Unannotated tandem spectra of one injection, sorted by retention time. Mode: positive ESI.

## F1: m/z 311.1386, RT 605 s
[309.1206,100],
[181.0681,55],
[253.1239,36],
[124.9933,24],
[223.0866,22],
[165.0694,17],
[123.0124,17],
[95.0174,15],
[163.0500,14],
[179.0518,13],
[80.9980,12],
[255.1038,12],
[107.9371,12],
[169.0265,12]

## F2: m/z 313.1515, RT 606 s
[313.1483,100],
[311.1310,31],
[311.1628,30],
[181.0667,29],
[123.0155,25],
[311.2321,21],
[165.8311,17],
[255.1057,16],
[265.2159,13],
[176.9984,12],
[139.0508,11],
[164.1279,11],
[124.0170,11],
[311.3024,11]

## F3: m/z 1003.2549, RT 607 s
[1003.2479,100],
[266.9847,42],
[284.9931,34],
[356.0618,27],
[359.0280,22],
[371.0953,21],
[357.0602,20],
[159.9516,19],
[300.0477,18],
[503.1033,17],
[1001.3193,17],
[431.0724,14],
[281.0408,14],
[341.0037,14]

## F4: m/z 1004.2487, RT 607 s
[1004.2504,100],
[355.0639,30],
[357.0638,24],
[371.1103,19],
[1002.7216,15],
[1000.3029,12],
[209.9520,11],
[299.0822,10],
[345.1424,10],
[445.1094,10],
[372.0882,9],
[342.0060,9],
[361.0199,9],
[448.1459,9]

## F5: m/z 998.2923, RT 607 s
[371.0933,100],
[355.0611,71],
[281.0424,61],
[207.0153,39],
[445.1159,39],
[359.0117,38],
[429.0816,35],
[285.0048,34],
[430.0861,34],
[373.0949,32],
[372.0919,30],
[266.9865,30],
[521.1387,28],
[356.0648,27]

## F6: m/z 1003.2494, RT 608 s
[1003.2557,100],
[371.0945,29],
[355.0632,27],
[281.0379,24],
[372.0939,23],
[373.0883,16],
[357.0599,13],
[445.1221,13],
[429.0820,12],
[430.0819,11],
[266.9852,9],
[446.1130,9],
[223.0461,9],
[965.2664,9]

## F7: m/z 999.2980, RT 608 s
[355.0611,100],
[371.0966,91],
[445.1123,79],
[266.9845,53],
[341.0041,52],
[430.0842,45],
[429.0882,43],
[503.1102,43],
[281.0337,41],
[446.1194,38],
[357.0612,36],
[225.0242,31],
[223.0443,30],
[447.1150,30]

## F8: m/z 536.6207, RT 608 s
[284.3190,100],
[211.0766,52],
[237.0919,46],
[285.3180,40],
[534.5024,38],
[284.2827,34],
[312.3137,29],
[313.3178,29],
[238.0537,28],
[363.1682,28],
[446.3650,27],
[250.1571,27],
[494.5673,26],
[534.3011,26]

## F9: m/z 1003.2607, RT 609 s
[1003.2507,100],
[371.0882,44],
[266.9813,31],
[446.1155,25],
[340.9996,21],
[374.0758,21],
[355.0612,18],
[359.0186,16],
[267.9884,14],
[445.1116,14],
[265.0022,13],
[345.1479,13],
[299.0471,12],
[358.0549,12]

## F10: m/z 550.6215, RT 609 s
[550.6265,100],
[298.3337,11],
[299.3347,2],
[296.3208,2]

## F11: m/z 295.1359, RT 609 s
[295.1382,100],
[90.9465,14],
[293.1208,14],
[177.0676,13],
[237.0942,11],
[226.9329,9],
[158.9418,9],
[238.0977,8],
[123.0162,8],
[235.1150,7],
[221.0943,6],
[228.9895,6],
[181.0630,6],
[293.1555,6]

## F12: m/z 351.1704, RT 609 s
[351.1682,100],
[349.1631,46],
[235.1137,23],
[209.0584,15],
[293.1164,14],
[349.1235,13],
[291.1448,13],
[193.0665,13],
[203.0876,12],
[221.0596,11],
[179.0454,10],
[279.1077,10],
[283.1011,10],
[275.1058,9]

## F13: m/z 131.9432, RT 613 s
[121.9399,100],
[103.9286,10],
[86.0670,6],
[123.9388,5]

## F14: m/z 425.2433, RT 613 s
[423.1927,100],
[423.2271,96],
[177.0685,54],
[209.0587,49],
[423.1484,41],
[237.0917,41],
[423.2668,39],
[123.0157,37],
[269.1363,30],
[335.1699,24],
[365.1415,23],
[183.0384,23],
[251.1088,22],
[237.1316,21]

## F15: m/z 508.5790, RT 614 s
[508.5802,100],
[506.3568,6],
[505.3920,6],
[506.2761,4],
[225.0960,4],
[223.0750,4],
[283.2491,4],
[237.0961,4],
[293.1285,4],
[279.1519,3],
[506.2251,3],
[265.0898,3],
[468.9342,3],
[263.1968,3]

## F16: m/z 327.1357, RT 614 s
[90.9465,100],
[325.1535,84],
[123.0148,75],
[197.0614,72],
[158.9431,61],
[137.0322,46],
[327.1344,43],
[255.1081,33],
[93.0024,23],
[289.1321,22],
[121.0380,21],
[223.0841,21],
[237.0988,21],
[325.3209,21]

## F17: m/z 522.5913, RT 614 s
[522.5953,100],
[179.0498,10],
[270.3048,7],
[295.1370,6],
[99.0509,5],
[221.0949,5],
[238.0771,4],
[123.0126,4],
[385.1722,4],
[291.1414,4],
[298.3332,4],
[309.1534,4],
[123.0895,4],
[293.1245,4]

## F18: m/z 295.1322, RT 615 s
[237.0962,100],
[158.9426,94],
[293.1629,89],
[123.0164,66],
[293.1248,56],
[90.9465,40],
[221.0986,33],
[177.0690,29],
[179.0799,26],
[226.9352,25],
[235.1172,24],
[195.0820,22],
[83.0605,22],
[165.1431,22]

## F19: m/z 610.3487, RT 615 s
[610.3414,100],
[123.0166,16],
[307.1736,14],
[607.3198,14],
[221.1001,10],
[209.0606,9],
[253.0929,8],
[608.3414,8],
[237.0916,7],
[311.1316,7],
[607.2762,7],
[127.0532,7],
[138.0415,6],
[165.0659,6]

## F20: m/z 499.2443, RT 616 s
[497.2332,100],
[499.2429,90],
[497.2661,64],
[123.0135,27],
[237.0945,26],
[137.0344,26],
[191.0468,21],
[497.5113,20],
[181.0614,19],
[221.0917,19],
[496.2655,19],
[497.3647,16],
[90.9467,16],
[311.1356,15]

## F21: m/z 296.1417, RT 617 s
[237.0949,100],
[123.0163,81],
[90.9470,53],
[195.0806,38],
[235.1126,30],
[179.0865,27],
[254.2716,24],
[85.0622,20],
[196.0883,17],
[179.0493,15],
[153.0325,15],
[294.2676,15],
[236.1192,14],
[137.0334,14]

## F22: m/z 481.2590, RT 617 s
[479.2719,100],
[309.1188,90],
[479.2036,82],
[203.0842,78],
[151.0636,63],
[279.1111,58],
[421.2054,50],
[193.0663,48],
[223.0816,47],
[419.2341,46],
[204.0915,44],
[253.1289,44],
[264.9749,41],
[309.1606,41]

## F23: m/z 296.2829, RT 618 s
[237.0955,100],
[235.1124,74],
[90.9453,65],
[123.0174,60],
[221.0952,51],
[158.9428,44],
[296.2856,42],
[226.9324,29],
[238.0979,26],
[255.2800,20],
[228.9923,19],
[250.8753,18],
[214.1148,18],
[124.0577,17]

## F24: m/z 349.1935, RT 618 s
[291.1458,100],
[347.1703,92],
[209.0588,54],
[293.1214,52],
[123.0142,45],
[191.0468,45],
[277.1316,38],
[287.1180,37],
[327.9501,37],
[221.1321,36],
[151.0499,35],
[333.1560,33],
[123.0529,32],
[217.0931,31]

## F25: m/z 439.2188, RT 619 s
[437.2151,100],
[439.2191,96],
[123.0145,37],
[179.0500,26],
[139.0498,25],
[253.0911,22],
[223.0750,21],
[255.1087,19],
[221.0596,18],
[267.1090,18],
[90.9479,18],
[377.1857,18],
[251.0741,18],
[197.0576,17]

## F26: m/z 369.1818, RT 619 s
[369.1806,100],
[367.1679,33],
[181.0658,24],
[237.0899,19],
[367.2032,15],
[223.0742,13],
[221.1055,10],
[197.0574,9],
[183.0444,9],
[123.0919,8],
[235.1145,8],
[311.1692,7],
[279.1425,7],
[123.0160,7]

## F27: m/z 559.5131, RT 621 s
[559.5156,100],
[557.2899,29],
[557.4200,12],
[297.1201,12],
[557.5795,11],
[556.2753,11],
[197.0588,11],
[311.1297,10],
[123.0150,10],
[557.3807,10],
[556.5784,10],
[557.5454,9],
[137.0307,8],
[355.0316,8]

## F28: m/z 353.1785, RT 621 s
[353.1782,100],
[351.1672,55],
[181.0623,52],
[237.0900,45],
[235.0843,43],
[295.1388,39],
[111.0898,35],
[167.0822,33],
[351.3282,28],
[123.0156,26],
[165.0695,26],
[183.0405,22],
[208.1244,21],
[136.0266,20]

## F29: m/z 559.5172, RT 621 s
[559.5200,100],
[557.2877,22],
[557.3829,16],
[557.3227,12],
[557.5670,8],
[197.0579,8],
[197.0890,7],
[557.4979,6],
[109.0009,6],
[287.0761,6],
[385.1817,6],
[472.9786,6],
[255.1054,5],
[261.1048,5]

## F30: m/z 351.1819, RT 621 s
[349.1795,100],
[179.0487,29],
[291.1071,28],
[293.0807,24],
[292.1526,22],
[195.0863,18],
[83.0463,17],
[268.0439,16],
[295.1092,15],
[149.1042,15],
[108.0201,14],
[217.9627,14],
[280.1043,14],
[124.0256,13]

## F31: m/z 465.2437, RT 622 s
[465.2384,100],
[463.2130,36],
[463.2974,35],
[463.2529,33],
[351.1608,26],
[235.1139,24],
[205.0637,21],
[195.0754,21],
[405.2486,19],
[307.1640,15],
[158.9462,15],
[261.1015,15],
[133.9978,15],
[163.0501,14]

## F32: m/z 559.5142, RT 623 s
[559.5164,100],
[297.1236,10],
[557.5098,10],
[557.4187,10],
[255.1076,9],
[557.2913,9],
[557.2535,8],
[557.3315,7],
[97.0368,7],
[191.0087,7],
[179.0812,7],
[548.5569,6],
[175.0874,6],
[371.1613,6]

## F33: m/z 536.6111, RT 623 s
[536.6115,100],
[282.2659,9],
[281.2763,6],
[284.3214,5],
[285.3255,4],
[534.5885,2],
[181.0596,2],
[365.1546,2],
[341.0097,2],
[351.1901,2],
[299.2928,2],
[231.0891,2],
[337.1180,2],
[399.1934,2]

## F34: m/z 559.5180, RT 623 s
[559.5161,100],
[557.2938,10],
[557.4879,6],
[557.3889,6],
[181.0626,6],
[556.5248,5],
[397.1685,5],
[102.9818,4],
[179.0443,4],
[556.2751,4],
[557.2316,4],
[149.0842,3],
[307.1351,3],
[179.0847,3]

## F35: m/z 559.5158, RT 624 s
[559.5165,100],
[557.2944,14],
[557.2610,7],
[195.0809,4],
[177.0673,4],
[181.0720,4],
[193.0627,3],
[384.2002,3],
[557.5982,3],
[557.4126,3],
[107.9394,3],
[557.3911,3],
[425.2150,3],
[556.2776,3]

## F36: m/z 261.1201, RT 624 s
[261.1180,100],
[189.0674,6],
[175.9817,5],
[90.9476,5],
[218.9398,4],
[97.0346,4],
[165.0722,4],
[221.0614,4],
[175.0134,3],
[214.0128,3],
[203.0888,2]

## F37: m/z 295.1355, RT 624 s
[295.1395,100],
[237.0968,31],
[293.1296,19],
[90.9467,17],
[123.0166,14],
[195.0814,14],
[221.0989,11],
[235.1134,10],
[163.0526,10],
[226.9396,7],
[179.0519,7],
[80.9175,5],
[180.0560,5],
[213.0914,5]

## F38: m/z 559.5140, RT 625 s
[559.5172,100],
[557.2957,17],
[557.2454,9],
[255.1053,5],
[557.4188,5],
[557.5336,3],
[518.9695,3],
[557.5801,3],
[392.4103,3],
[172.0316,3],
[309.1514,3],
[99.0466,3],
[467.1562,3],
[235.1605,3]

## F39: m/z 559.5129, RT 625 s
[559.5167,100],
[557.2914,12],
[557.4840,7],
[181.0666,7],
[557.4295,7],
[556.2859,5],
[195.0865,5],
[207.1705,4],
[237.0590,4],
[313.9443,4],
[164.0630,3],
[271.1046,3],
[476.9717,3],
[223.0721,3]

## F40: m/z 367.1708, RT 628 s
[367.1675,100],
[365.1847,67],
[365.1455,45],
[237.0955,41],
[209.0616,30],
[183.0449,27],
[193.0641,26],
[177.0697,24],
[267.1076,22],
[221.0975,20],
[180.0519,19],
[235.1159,19],
[293.1212,19],
[278.1316,18]

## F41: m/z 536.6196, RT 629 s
[284.3168,100],
[223.0816,37],
[475.4066,36],
[534.3270,36],
[534.5955,35],
[299.2945,33],
[376.2090,33],
[319.1769,29],
[401.2872,28],
[183.0432,27],
[325.1113,27],
[282.2711,26],
[253.1237,25],
[270.2441,25]

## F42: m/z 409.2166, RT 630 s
[407.1910,100],
[209.0617,67],
[123.0151,60],
[177.0677,45],
[339.1320,40],
[237.0940,39],
[347.1711,36],
[375.2534,29],
[407.3122,29],
[272.9508,28],
[407.2697,25],
[351.1661,25],
[291.1019,23],
[215.0104,23]

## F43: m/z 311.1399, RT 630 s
[311.1365,100],
[309.1162,43],
[181.0636,36],
[309.1505,26],
[251.1069,17],
[237.0906,13],
[253.1296,12],
[93.0404,10],
[197.0600,10],
[268.2854,10],
[107.9391,10],
[139.0533,10],
[247.0096,10],
[146.8880,9]

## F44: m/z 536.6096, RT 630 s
[536.6093,100],
[284.3177,7],
[197.0696,4],
[534.5952,3],
[282.3124,2],
[123.0176,2],
[195.0797,1],
[253.0918,1],
[132.9606,1],
[534.3492,1],
[353.1766,1],
[533.4005,1],
[205.0278,1],
[303.1878,1]

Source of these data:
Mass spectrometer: maXis
Run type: blank
Dataset: 20200205 FecalKit LCMS Evaluation
